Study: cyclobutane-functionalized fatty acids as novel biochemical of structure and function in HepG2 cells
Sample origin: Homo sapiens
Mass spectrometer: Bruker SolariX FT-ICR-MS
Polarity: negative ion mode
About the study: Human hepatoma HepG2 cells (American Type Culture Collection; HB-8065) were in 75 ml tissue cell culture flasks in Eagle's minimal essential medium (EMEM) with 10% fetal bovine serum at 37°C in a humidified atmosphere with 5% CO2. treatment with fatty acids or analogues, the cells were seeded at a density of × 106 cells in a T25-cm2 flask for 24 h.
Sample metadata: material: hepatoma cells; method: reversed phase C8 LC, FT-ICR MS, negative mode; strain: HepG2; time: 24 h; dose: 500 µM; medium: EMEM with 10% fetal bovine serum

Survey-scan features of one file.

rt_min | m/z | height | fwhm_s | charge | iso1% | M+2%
17.18 | 339.197 | 2.5e5 | 11 | - | - | -
17.23 | 791.543 | 1.6e5 | 73 | - | - | -
17.48 | 805.557 | 2.6e5 | 44 | - | - | -
17.57 | 830.568 | 3.7e5 | 43 | - | - | -
17.61 | 452.272 | 5.7e5 | 12 | 1 | 30 | -
17.61 | 831.572 | 2.2e5 | 71 | - | - | -
17.66 | 816.553 | 1.8e5 | 34 | - | - | -
17.66 | 808.577 | 1.6e5 | 11 | - | - | -
17.97 | 478.287 | 9.0e5 | 13 | 1 | 26 | -
18.58 | 791.543 | 1.6e5 | 52 | - | - | -
18.73 | 828.553 | 1.6e5 | 60 | - | - | -
18.79 | 776.525 | 2.0e5 | 40 | - | - | -
19.03 | 806.552 | 1.8e5 | 7 | - | - | -
19.05 | 832.586 | 2.6e5 | 56 | - | - | -
19.15 | 806.571 | 1.2e6 | 150 | 1 | 51 | 18
19.17 | 790.540 | 2.9e5 | 18 | - | - | -
19.17 | 541.325 | 2.2e5 | 26 | - | - | -
19.23 | 540.321 | 7.1e5 | 26 | - | - | -
19.27 | 833.588 | 1.5e5 | 23 | - | - | -
19.30 | 481.306 | 1.9e5 | 12 | - | - | -
19.35 | 816.553 | 1.8e5 | 74 | - | - | -
19.36 | 802.539 | 1.7e5 | 24 | - | - | -
19.38 | 480.302 | 5.7e5 | 13 | - | - | -
19.54 | 566.336 | 3.7e5 | 25 | 1 | 38 | -
19.58 | 832.587 | 1.9e5 | 6 | - | - | -
19.67 | 255.231 | 3.9e5 | 8 | - | - | -
19.72 | 1014.775 | 1.7e5 | 17 | 1 | 68 | -
19.73 | 255.231 | 5.7e5 | 7 | 1 | 22 | -
19.78 | 1040.789 | 1.5e5 | 8 | - | - | -
19.85 | 832.587 | 2.2e5 | 23 | - | - | -
20.03 | 281.247 | 2.6e5 | 13 | - | - | -
20.14 | 776.581 | 1.7e5 | 26 | - | - | -
20.17 | 806.554 | 3.6e5 | 25 | - | - | -
20.23 | 775.577 | 2.9e5 | 73 | - | - | -
20.39 | 831.572 | 1.1e6 | 149 | 1 | 33 | -
20.41 | 827.081 | 1.6e5 | 43 | - | - | -
20.48 | 804.585 | 1.6e5 | 38 | - | - | -
20.54 | 830.547 | 1.8e5 | 132 | - | - | -
20.58 | 830.589 | 1.7e5 | 58 | - | - | -
21.12 | 283.262 | 5.8e5 | 6 | - | - | -
21.20 | 283.262 | 8.9e5 | 6 | 1 | 24 | -
21.23 | 283.263 | 8.0e5 | 4 | 1 | 27 | -
21.23 | 567.525 | 3.9e5 | 4 | 1 | 47 | -
21.26 | 1042.805 | 3.2e5 | 14 | 1 | 59 | -
21.39 | 778.540 | 5.3e5 | 34 | - | - | -
21.41 | 268.202 | 2.6e5 | 119 | 3 | 51 | -
21.42 | 804.554 | 4.6e6 | 122 | - | - | -
21.42 | 830.568 | 2.1e6 | 151 | - | - | -
21.42 | 805.538 | 2.1e5 | 113 | - | - | -
21.50 | 805.558 | 2.3e6 | 113 | - | - | -
21.53 | 804.524 | 1.6e5 | 124 | 1 | 48 | -
21.57 | 804.535 | 3.9e5 | 124 | - | - | -
21.57 | 824.522 | 1.9e5 | 17 | - | - | -
21.60 | 297.277 | 5.8e5 | 5 | - | - | -
21.65 | 297.277 | 1.4e6 | 3 | - | - | -
21.71 | 298.281 | 6.2e5 | 4 | - | - | -
21.78 | 297.277 | 6.5e6 | 6 | - | - | -
21.82 | 595.542 | 3.2e5 | 14 | 1 | 42 | -
21.85 | 297.274 | 6.3e5 | 7 | - | - | -
21.85 | 1058.830 | 3.0e5 | 17 | - | - | -
21.87 | 298.281 | 2.3e6 | 6 | 1 | 12 | -
21.87 | 1083.836 | 2.3e5 | 15 | - | - | -
21.90 | 595.556 | 7.2e6 | 11 | 1 | 42 | 10
21.91 | 297.277 | 1.0e7 | 12 | 1 | 1 | 3
21.91 | 298.281 | 2.3e6 | 8 | 1 | 12 | -
21.91 | 198.528 | 4.1e5 | 9 | 3 | 41 | -
21.91 | 1082.833 | 4.0e5 | 12 | - | - | -
21.93 | 1056.820 | 1.1e6 | 14 | 1 | 69 | -
21.93 | 1059.837 | 1.6e5 | 14 | - | - | -
21.94 | 1030.805 | 1.9e5 | 22 | - | - | -
22.02 | 865.478 | 2.0e5 | 7 | 1 | 43 | -
22.09 | 720.521 | 1.8e5 | 31 | - | - | -
22.15 | 719.517 | 3.4e5 | 20 | - | - | -
22.18 | 778.540 | 5.0e5 | 39 | - | - | -
22.23 | 805.538 | 1.8e5 | 43 | - | - | -
22.23 | 805.578 | 1.7e5 | 43 | - | - | -
22.24 | 806.556 | 4.5e5 | 40 | - | - | -
22.41 | 745.531 | 3.9e5 | 33 | 1 | 52 | -
22.41 | 824.522 | 1.7e5 | 6 | - | - | -
22.44 | 856.583 | 2.2e5 | 41 | - | - | -
22.50 | 843.494 | 2.1e5 | 13 | - | - | -
22.51 | 779.544 | 3.0e5 | 33 | - | - | -
22.51 | 830.547 | 1.8e5 | 46 | - | - | -
22.53 | 722.480 | 1.8e5 | 20 | 1 | 51 | -
22.60 | 748.495 | 5.1e5 | 26 | - | - | -
23.08 | 819.495 | 5.8e5 | 13 | - | - | -
23.14 | 820.499 | 3.3e5 | 14 | 1 | 35 | -
23.18 | 827.082 | 1.5e5 | 11 | - | - | -
23.18 | 776.514 | 1.5e5 | 7 | - | - | -
23.20 | 748.495 | 6.5e5 | 28 | 1 | 44 | -
23.26 | 804.574 | 1.7e5 | 12 | - | - | -
23.29 | 774.509 | 1.1e6 | 37 | - | - | -
23.29 | 806.558 | 3.1e5 | 62 | - | - | -
23.32 | 956.532 | 1.7e5 | 10 | 1 | 79 | -
23.33 | 831.572 | 7.2e5 | 78 | - | - | -
23.33 | 881.492 | 5.1e5 | 11 | 1 | 59 | -
23.38 | 775.513 | 4.6e5 | 35 | 1 | 29 | -
23.39 | 907.506 | 6.7e5 | 10 | 1 | 52 | -
23.42 | 806.574 | 2.3e5 | 59 | - | - | -
23.47 | 745.484 | 2.5e5 | 10 | 1 | 49 | -
23.47 | 831.479 | 1.9e5 | 10 | - | - | -
23.51 | 801.527 | 2.9e5 | 67 | - | - | -
23.51 | 804.574 | 1.8e5 | 47 | - | - | -
23.59 | 734.459 | 1.8e5 | 13 | 1 | 40 | -
23.60 | 800.523 | 5.6e5 | 97 | - | - | -
23.62 | 857.494 | 3.2e6 | 10 | 1 | 47 | 15
23.62 | 797.513 | 3.7e5 | 12 | 1 | 47 | -
23.63 | 285.851 | 1.8e5 | 11 | 3 | 47 | -
23.68 | 821.511 | 1.6e5 | 16 | - | - | -
23.69 | 876.550 | 2.4e5 | 39 | - | - | -
23.72 | 883.508 | 7.2e6 | 11 | 1 | 51 | 16
23.72 | 294.524 | 4.2e5 | 10 | 3 | 50 | -
23.80 | 850.536 | 5.8e5 | 46 | - | - | -
23.80 | 806.476 | 5.5e5 | 13 | 1 | 60 | 25
23.81 | 833.494 | 1.4e6 | 19 | 1 | 40 | -
23.81 | 734.535 | 1.5e5 | 27 | - | - | -
23.86 | 835.501 | 1.7e5 | 13 | - | - | -
23.87 | 845.495 | 1.7e5 | 8 | - | - | -
23.90 | 832.490 | 1.4e6 | 14 | - | - | -
23.90 | 851.539 | 2.9e5 | 48 | - | - | -
23.92 | 733.532 | 3.1e5 | 36 | - | - | -
23.93 | 760.473 | 6.6e5 | 11 | 1 | 50 | -
23.99 | 871.509 | 3.6e5 | 14 | 1 | 66 | -
24.02 | 745.484 | 1.5e5 | 16 | - | - | -
24.07 | 984.561 | 1.6e5 | 8 | - | - | -
24.10 | 897.523 | 1.7e5 | 13 | - | - | -
24.11 | 783.481 | 5.1e5 | 13 | 1 | 31 | -
24.14 | 909.522 | 1.0e6 | 17 | 1 | 59 | -
24.14 | 710.460 | 3.5e5 | 15 | - | - | -
24.16 | 782.477 | 1.1e6 | 13 | - | - | -
24.16 | 747.500 | 1.9e5 | 11 | - | - | -
24.16 | 847.511 | 1.7e5 | 27 | - | - | -
24.20 | 711.463 | 1.6e5 | 19 | - | - | -
24.22 | 808.492 | 1.3e6 | 15 | 1 | 56 | 16
24.22 | 773.514 | 1.1e6 | 11 | 1 | 43 | -
24.23 | 554.469 | 2.4e5 | 8 | 1 | 48 | -
24.25 | 732.464 | 1.1e6 | 20 | 1 | 45 | -
24.26 | 922.582 | 8.0e5 | 10 | 1 | 63 | 19
24.26 | 286.523 | 2.1e5 | 14 | 3 | 57 | -
24.28 | 859.509 | 3.6e6 | 13 | 1 | 56 | 14
24.31 | 774.508 | 2.2e5 | 27 | - | - | -
24.32 | 736.474 | 2.5e6 | 12 | 1 | 40 | 12
24.32 | 245.506 | 1.6e5 | 12 | - | - | -
24.33 | 295.195 | 7.6e5 | 6 | - | - | -
24.33 | 1622.962 | 1.6e5 | 6 | 1 | 69 | -
24.36 | 761.542 | 1.7e5 | 14 | - | - | -
24.39 | 758.479 | 8.7e5 | 21 | 1 | 51 | 12
24.39 | 799.529 | 1.6e5 | 14 | - | - | -
24.42 | 953.507 | 2.0e5 | 15 | 1 | 72 | -
24.42 | 827.081 | 1.6e5 | 40 | - | - | -
24.44 | 885.523 | 1.8e7 | 13 | 1 | 48 | 14
24.44 | 295.195 | 1.0e6 | 10 | 3 | 44 | -
24.44 | 760.539 | 4.1e5 | 12 | - | - | -
24.44 | 442.785 | 2.5e5 | 13 | 2 | 49 | -
24.45 | 836.514 | 7.7e5 | 13 | - | - | -
24.45 | 1771.977 | 3.7e5 | 10 | 1 | 109 | 75
24.48 | 686.461 | 7.3e5 | 12 | 1 | 43 | -
24.50 | 837.516 | 2.1e5 | 14 | - | - | -
24.50 | 907.591 | 1.7e5 | 8 | - | - | -
24.50 | 1747.983 | 1.6e5 | 9 | 1 | 107 | -
24.51 | 899.538 | 3.6e5 | 13 | 1 | 40 | -
24.53 | 861.502 | 3.5e5 | 14 | 1 | 52 | -
24.54 | 906.588 | 3.0e5 | 11 | - | - | -
24.56 | 861.525 | 4.3e6 | 13 | 1 | 51 | 15
24.56 | 827.081 | 1.6e5 | 7 | - | - | -
24.57 | 287.195 | 2.6e5 | 14 | - | - | -
24.57 | 806.557 | 1.7e5 | 30 | - | - | -
24.57 | 762.469 | 1.6e5 | 6 | - | - | -
24.59 | 784.493 | 7.4e5 | 33 | - | - | -
24.62 | 744.545 | 2.3e5 | 12 | - | - | -
24.63 | 712.476 | 9.7e5 | 18 | 1 | 61 | 15
24.63 | 785.496 | 3.9e5 | 35 | - | - | -
24.63 | 762.468 | 1.5e5 | 5 | - | - | -
24.69 | 873.524 | 9.3e5 | 10 | 1 | 50 | -
24.71 | 911.537 | 8.7e5 | 9 | 1 | 57 | -
24.74 | 563.331 | 2.0e5 | 12 | - | - | -
24.74 | 762.513 | 1.9e5 | 19 | - | - | -
24.75 | 834.505 | 3.4e6 | 16 | 1 | 59 | -
24.75 | 747.500 | 1.3e6 | 11 | 1 | 43 | 11
24.75 | 278.187 | 2.0e5 | 16 | 3 | 58 | -
24.77 | 659.451 | 2.1e5 | 12 | 1 | 40 | -
24.78 | 860.520 | 3.1e5 | 14 | - | - | -
24.78 | 1012.590 | 1.8e5 | 14 | - | - | -
24.81 | 750.489 | 2.8e5 | 9 | 1 | 44 | -
24.83 | 762.489 | 3.6e6 | 13 | 1 | 46 | 10
24.83 | 645.436 | 2.3e5 | 13 | 1 | 36 | -
24.84 | 254.179 | 2.1e5 | 12 | 3 | 53 | -
24.84 | 1038.604 | 1.9e5 | 9 | - | - | -
24.86 | 773.514 | 1.8e5 | 15 | - | - | -
24.86 | 1650.994 | 1.5e5 | 10 | 1 | 94 | -
24.89 | 788.503 | 5.3e6 | 12 | 1 | 50 | 16
24.89 | 1677.009 | 2.0e5 | 16 | - | - | -
24.90 | 262.851 | 3.2e5 | 11 | 3 | 49 | -
24.92 | 913.553 | 6.8e5 | 16 | - | - | -
24.92 | 788.524 | 2.7e5 | 13 | 1 | 60 | -
24.95 | 1678.009 | 1.9e5 | 17 | - | - | -
24.98 | 914.556 | 4.6e5 | 13 | 1 | 40 | -
25.01 | 826.537 | 1.6e6 | 73 | - | - | -
25.01 | 295.867 | 9.4e5 | 5 | - | - | -
25.02 | 852.552 | 8.8e5 | 70 | 1 | 61 | 21
